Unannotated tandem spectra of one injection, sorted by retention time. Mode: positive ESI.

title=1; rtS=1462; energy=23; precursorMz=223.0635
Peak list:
74.9171 | 0.15
84.9386 | 0.16
97.9536 | 0.15
125.0563 | 0.15
202.0776 | 0.83
223.0636 | 1.00

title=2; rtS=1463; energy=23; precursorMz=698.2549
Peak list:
119.0618 | 0.73
228.9659 | 0.82
249.9810 | 0.72
295.1035 | 1.00
357.4065 | 0.81
423.9883 | 0.71
591.8918 | 0.83

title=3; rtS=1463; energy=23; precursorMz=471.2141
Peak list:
61.0712 | 0.17
63.0493 | 0.16
78.9671 | 0.14
93.9229 | 0.14
93.9977 | 0.14
202.0896 | 0.32
217.9987 | 0.15
228.9563 | 0.27
228.9717 | 0.58
471.2136 | 1.00

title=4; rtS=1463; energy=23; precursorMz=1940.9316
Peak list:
152.0000 | 0.90
173.1175 | 0.81
176.7684 | 0.98
312.3813 | 0.81
383.1275 | 0.80
531.7288 | 0.95
536.4944 | 0.94
1096.5614 | 0.85
1264.5233 | 0.98
1915.2130 | 1.00

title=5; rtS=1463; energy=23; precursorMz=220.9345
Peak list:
68.0541 | 0.25
75.9140 | 0.22
90.9767 | 1.00

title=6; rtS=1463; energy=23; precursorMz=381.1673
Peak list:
52.9981 | 0.05
88.9784 | 0.06
220.2424 | 0.05
381.1670 | 1.00

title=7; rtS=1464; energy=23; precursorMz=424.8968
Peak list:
72.9914 | 0.99
99.1383 | 1.00
113.8508 | 0.87
261.3123 | 0.91
270.9167 | 1.00

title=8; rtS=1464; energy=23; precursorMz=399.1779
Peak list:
55.9025 | 0.02
258.2817 | 0.03
273.7333 | 0.02
305.8785 | 0.02
392.0002 | 0.02
399.1773 | 1.00

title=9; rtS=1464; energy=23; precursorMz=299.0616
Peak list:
53.3089 | 0.65
102.2734 | 0.69
106.4938 | 0.73
114.6537 | 0.64
116.7924 | 0.63
120.4441 | 0.64
225.1270 | 1.00
257.6578 | 0.71

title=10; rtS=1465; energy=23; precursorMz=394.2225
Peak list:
64.6438 | 0.72
66.6127 | 0.76
71.8025 | 0.69
71.8829 | 0.71
95.2467 | 0.80
101.6349 | 0.73
124.4730 | 0.76
125.7077 | 0.71
228.9659 | 1.00
251.5158 | 0.76

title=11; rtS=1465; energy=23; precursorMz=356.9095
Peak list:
73.0467 | 1.00
255.8161 | 0.89
287.0081 | 0.97

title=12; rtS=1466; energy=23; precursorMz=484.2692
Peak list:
60.9768 | 0.19
101.0762 | 0.19
138.8397 | 0.19
138.8469 | 0.21
381.6750 | 0.22
389.3312 | 0.21
436.9872 | 0.22
484.2764 | 1.00

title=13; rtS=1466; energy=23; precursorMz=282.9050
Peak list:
59.5400 | 0.48
60.1641 | 0.48
67.6027 | 0.45
70.3428 | 0.46
141.6709 | 0.45
159.7756 | 0.52
202.8333 | 0.46
206.3431 | 0.52
228.9650 | 1.00
240.8452 | 0.46

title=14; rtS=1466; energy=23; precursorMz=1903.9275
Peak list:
216.3110 | 0.91
233.4277 | 0.75
313.0616 | 0.83
335.7105 | 0.94
353.4385 | 0.80
522.1464 | 0.88
1329.7321 | 0.81
1653.4675 | 1.00

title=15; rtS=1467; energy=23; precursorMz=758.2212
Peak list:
221.0848 | 0.14
239.0947 | 0.21
281.0508 | 0.39
299.0618 | 1.00
341.0180 | 0.12
355.0695 | 0.44
359.0287 | 0.44
415.0354 | 0.51
429.0879 | 0.69
503.1058 | 0.52

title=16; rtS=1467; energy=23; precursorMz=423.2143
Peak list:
90.9727 | 0.04
112.1120 | 0.05
144.1870 | 0.05
166.8533 | 0.05
228.9630 | 0.21
295.0441 | 0.05
409.7102 | 0.05
419.7391 | 0.05
423.2140 | 1.00

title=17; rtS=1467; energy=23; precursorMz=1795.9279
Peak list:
202.0894 | 1.00
207.1837 | 0.60
208.5445 | 0.60
228.9671 | 0.77
267.5459 | 0.60
323.6212 | 0.60
344.7128 | 0.57
509.0344 | 0.62
620.1553 | 0.69

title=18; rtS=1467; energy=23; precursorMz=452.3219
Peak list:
52.0083 | 0.53
71.9491 | 0.47
146.8979 | 0.47
202.0895 | 1.00

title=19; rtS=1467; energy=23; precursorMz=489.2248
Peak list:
52.0595 | 0.05
93.9475 | 0.06
117.0464 | 0.05
179.1011 | 0.05
185.8232 | 0.05
465.1435 | 0.05
489.2251 | 1.00

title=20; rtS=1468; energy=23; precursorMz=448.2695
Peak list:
81.8680 | 0.69
88.9782 | 1.00
154.1006 | 0.79
204.9094 | 0.66
327.9336 | 0.71
382.0958 | 0.72
438.6974 | 0.65

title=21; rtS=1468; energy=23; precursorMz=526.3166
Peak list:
59.9592 | 0.70
67.9618 | 0.79
89.9467 | 0.80
117.0937 | 0.75
123.0328 | 0.76
221.2190 | 0.75
357.1549 | 0.68
358.0011 | 1.00
391.2541 | 0.79
394.0155 | 0.72

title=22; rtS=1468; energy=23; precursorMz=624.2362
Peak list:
94.9341 | 0.94
211.9462 | 0.88
262.7227 | 0.80
297.9056 | 1.00
438.5372 | 0.88

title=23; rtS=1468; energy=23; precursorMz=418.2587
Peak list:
65.9138 | 0.55
95.0410 | 0.53
97.8527 | 0.54
102.1276 | 0.50
193.0640 | 0.49
202.0895 | 1.00
352.7033 | 0.49

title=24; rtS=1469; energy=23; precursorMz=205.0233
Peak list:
88.9782 | 0.12
205.0233 | 1.00

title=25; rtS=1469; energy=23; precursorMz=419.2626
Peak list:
127.9074 | 0.84
168.1341 | 1.00
201.8055 | 0.80
210.2484 | 0.93

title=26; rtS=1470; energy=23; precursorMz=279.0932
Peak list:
62.8861 | 0.06
149.0257 | 0.06
189.9766 | 0.05
191.9226 | 0.06
271.0663 | 0.07
279.0931 | 1.00

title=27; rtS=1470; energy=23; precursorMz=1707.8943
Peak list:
177.2814 | 0.55
202.0893 | 1.00
243.8389 | 0.50
904.5817 | 0.56
931.4461 | 0.55
1557.9836 | 0.59
1680.2910 | 0.62

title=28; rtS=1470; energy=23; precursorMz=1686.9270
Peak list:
169.3806 | 0.86
233.0742 | 0.80
248.7510 | 0.97
282.6681 | 0.84
426.1032 | 0.91
1093.2644 | 1.00

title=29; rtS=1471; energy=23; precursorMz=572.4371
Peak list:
87.8666 | 0.87
94.9246 | 0.96
146.9825 | 0.95
190.2153 | 0.86
265.1595 | 0.97
283.0445 | 1.00
292.2948 | 0.79
314.3085 | 0.98

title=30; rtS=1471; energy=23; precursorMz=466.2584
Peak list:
138.1469 | 0.30
186.9749 | 0.30
202.0893 | 0.60
228.9603 | 1.00
229.9761 | 0.30
324.7834 | 0.31
378.3283 | 0.30

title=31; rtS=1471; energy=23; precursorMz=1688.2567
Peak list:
185.2542 | 0.77
223.7082 | 0.73
228.9636 | 1.00
317.1209 | 0.72
374.5702 | 0.73
406.3897 | 0.76
549.8359 | 0.78
887.2966 | 0.78
1629.6224 | 0.80

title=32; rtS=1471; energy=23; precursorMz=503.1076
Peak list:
84.9650 | 0.23
233.0231 | 0.22
281.0509 | 0.29
291.1942 | 0.25
299.0621 | 0.90
332.1885 | 0.27
415.0367 | 1.00
490.8507 | 0.25

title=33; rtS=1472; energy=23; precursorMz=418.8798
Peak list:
56.5326 | 0.91
67.3634 | 0.76
87.8047 | 0.93
94.4456 | 0.86
95.6688 | 0.78
100.6432 | 0.79
124.4543 | 0.87
258.2155 | 0.81
280.6053 | 0.94
317.5905 | 1.00

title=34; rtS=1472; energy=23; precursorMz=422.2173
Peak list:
78.8989 | 0.84
97.9333 | 0.78
97.9384 | 0.84
246.0375 | 0.98
278.2391 | 0.94
284.3306 | 0.96
398.3533 | 1.00

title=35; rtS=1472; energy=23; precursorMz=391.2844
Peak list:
51.1888 | 0.98
54.4512 | 0.94
55.1247 | 0.91
56.6270 | 0.88
57.0502 | 1.00
74.7927 | 0.85
85.2244 | 0.95
102.1351 | 0.83
152.1643 | 0.81

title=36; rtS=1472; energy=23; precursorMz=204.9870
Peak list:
84.9596 | 0.13
88.9783 | 0.14
126.1455 | 0.11
196.1214 | 0.12
204.9870 | 1.00

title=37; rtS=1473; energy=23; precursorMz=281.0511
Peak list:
55.5606 | 0.22
59.1113 | 0.20
59.2607 | 0.21
88.9786 | 0.23
101.6587 | 0.21
106.3925 | 0.20
106.3972 | 0.21
162.2332 | 0.21
228.9658 | 1.00
281.0514 | 0.65

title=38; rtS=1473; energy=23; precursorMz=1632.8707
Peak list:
202.0894 | 1.00
224.9135 | 0.49
232.7522 | 0.45
480.1944 | 0.52
687.8641 | 0.50
767.8243 | 0.54

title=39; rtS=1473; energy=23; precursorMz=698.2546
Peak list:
80.9481 | 1.00
160.1064 | 0.67
182.1206 | 0.75
221.0849 | 0.97
345.8102 | 0.67
375.2255 | 0.72
477.1317 | 0.65
579.5355 | 0.89

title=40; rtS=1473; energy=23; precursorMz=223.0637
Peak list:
81.9220 | 0.21
82.0222 | 0.21
146.1221 | 0.20
194.7780 | 0.19
207.0324 | 0.22
223.0632 | 1.00

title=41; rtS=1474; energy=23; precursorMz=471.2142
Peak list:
55.0739 | 0.16
120.0144 | 0.16
186.1571 | 0.18
206.9909 | 0.17
214.8342 | 0.17
361.0202 | 0.20
390.0677 | 0.17
404.4601 | 0.18
433.2580 | 0.17
471.2144 | 1.00

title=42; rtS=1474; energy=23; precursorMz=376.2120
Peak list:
59.9086 | 0.50
76.9491 | 0.46
152.1013 | 0.70
157.1382 | 0.47
202.0896 | 1.00

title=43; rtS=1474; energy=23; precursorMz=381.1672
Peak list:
136.0568 | 0.06
151.9051 | 0.05
202.0895 | 0.11
381.1671 | 1.00

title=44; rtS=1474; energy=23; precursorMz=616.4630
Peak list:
80.1024 | 0.23
93.0507 | 0.26
228.9692 | 1.00
300.8916 | 0.27
305.0262 | 0.21
335.3110 | 0.31
415.6812 | 0.24
426.7915 | 0.25
533.3792 | 0.26
545.0796 | 0.24

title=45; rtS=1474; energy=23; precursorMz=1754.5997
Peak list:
150.6097 | 0.80
154.4709 | 0.90
176.5106 | 0.89
221.7893 | 1.00
339.8907 | 0.93
450.0722 | 0.85
620.9277 | 0.90
1147.8204 | 0.95
1621.8624 | 0.96

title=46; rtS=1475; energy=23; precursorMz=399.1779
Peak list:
79.0414 | 0.02
106.0611 | 0.02
130.9136 | 0.02
173.8667 | 0.02
174.9297 | 0.02
399.1775 | 1.00

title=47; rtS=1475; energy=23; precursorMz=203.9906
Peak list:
88.9782 | 0.18
91.0783 | 0.15
185.1212 | 0.17
203.9905 | 1.00

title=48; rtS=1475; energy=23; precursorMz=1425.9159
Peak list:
152.8255 | 0.17
202.0780 | 1.00
398.0740 | 0.18
483.8490 | 0.19
747.1160 | 0.17

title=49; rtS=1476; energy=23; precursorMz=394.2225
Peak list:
67.6072 | 0.28
110.4269 | 0.26
202.0781 | 1.00
228.9623 | 0.29
252.5147 | 0.22
259.1626 | 0.20

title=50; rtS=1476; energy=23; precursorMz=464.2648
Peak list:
57.0710 | 0.15
85.8747 | 0.18
96.9637 | 0.15
133.9072 | 0.16
202.0779 | 1.00

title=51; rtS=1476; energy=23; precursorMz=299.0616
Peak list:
50.0474 | 0.20
54.0848 | 0.20
97.8591 | 0.21
131.1445 | 0.19
132.0901 | 0.20
134.0502 | 0.20
202.0777 | 1.00
215.1596 | 0.19
225.1275 | 0.36
267.9011 | 0.21

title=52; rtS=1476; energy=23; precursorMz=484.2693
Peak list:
73.9693 | 0.15
80.0454 | 0.16
192.7689 | 0.17
202.0779 | 1.00
203.0824 | 0.22
270.9653 | 0.18
350.2769 | 0.18

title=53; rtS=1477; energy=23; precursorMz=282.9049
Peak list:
61.0607 | 0.14
87.0543 | 0.17
109.9008 | 0.15
189.9758 | 0.15
202.0780 | 1.00
203.0810 | 0.21
228.9691 | 0.42

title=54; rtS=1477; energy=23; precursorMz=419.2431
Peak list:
66.8825 | 0.15
124.0868 | 0.18
162.1866 | 0.17
202.0776 | 1.00
228.9577 | 0.22
228.9724 | 0.43
272.9085 | 0.19
335.1397 | 0.18
344.9321 | 0.15
367.1114 | 0.14

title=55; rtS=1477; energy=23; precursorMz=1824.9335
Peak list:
174.7670 | 0.26
181.2807 | 0.27
186.0607 | 0.24
202.0781 | 1.00
225.0867 | 0.25
385.5671 | 0.24
399.8694 | 0.25
541.8710 | 0.25
1073.9878 | 0.28
1606.2229 | 0.26

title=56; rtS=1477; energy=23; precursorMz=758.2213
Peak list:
202.0775 | 0.26
221.0847 | 0.17
239.0952 | 0.24
281.0513 | 0.36
299.0616 | 1.00
355.0699 | 0.56
359.0280 | 0.39
415.0366 | 0.51
429.0885 | 0.66
503.1078 | 0.62

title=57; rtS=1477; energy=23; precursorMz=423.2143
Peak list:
110.8531 | 0.06
118.0320 | 0.06
159.9041 | 0.05
202.0779 | 0.35
400.6809 | 0.05
423.2138 | 1.00

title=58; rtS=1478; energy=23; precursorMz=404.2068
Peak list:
66.9704 | 0.18
145.8729 | 0.20
167.1002 | 0.18
198.9062 | 0.20
202.0782 | 1.00
203.0838 | 0.18
220.7513 | 0.18
379.7231 | 0.20
385.0173 | 0.20

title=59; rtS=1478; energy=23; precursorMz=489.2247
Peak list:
54.0399 | 0.05
74.0143 | 0.05
111.0771 | 0.05
136.0603 | 0.05
164.9459 | 0.05
228.9684 | 0.07
296.7272 | 0.06
489.2250 | 1.00

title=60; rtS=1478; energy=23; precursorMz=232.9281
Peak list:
88.9779 | 1.00
228.9613 | 1.00

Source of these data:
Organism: Homo sapiens
Instrument: Thermo Orbitrap Exploris 240
Preparation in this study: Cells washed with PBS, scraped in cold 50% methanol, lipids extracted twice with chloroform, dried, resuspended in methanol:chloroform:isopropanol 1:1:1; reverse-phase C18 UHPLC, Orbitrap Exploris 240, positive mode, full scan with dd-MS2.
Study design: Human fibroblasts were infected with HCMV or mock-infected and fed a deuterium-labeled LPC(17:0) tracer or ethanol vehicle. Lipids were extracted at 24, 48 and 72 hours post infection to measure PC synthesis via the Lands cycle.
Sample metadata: material: cultured fibroblast cells; time: 24 hours post infection; strain: HFF-hTERT fibroblasts; treatment: mock infection
Title: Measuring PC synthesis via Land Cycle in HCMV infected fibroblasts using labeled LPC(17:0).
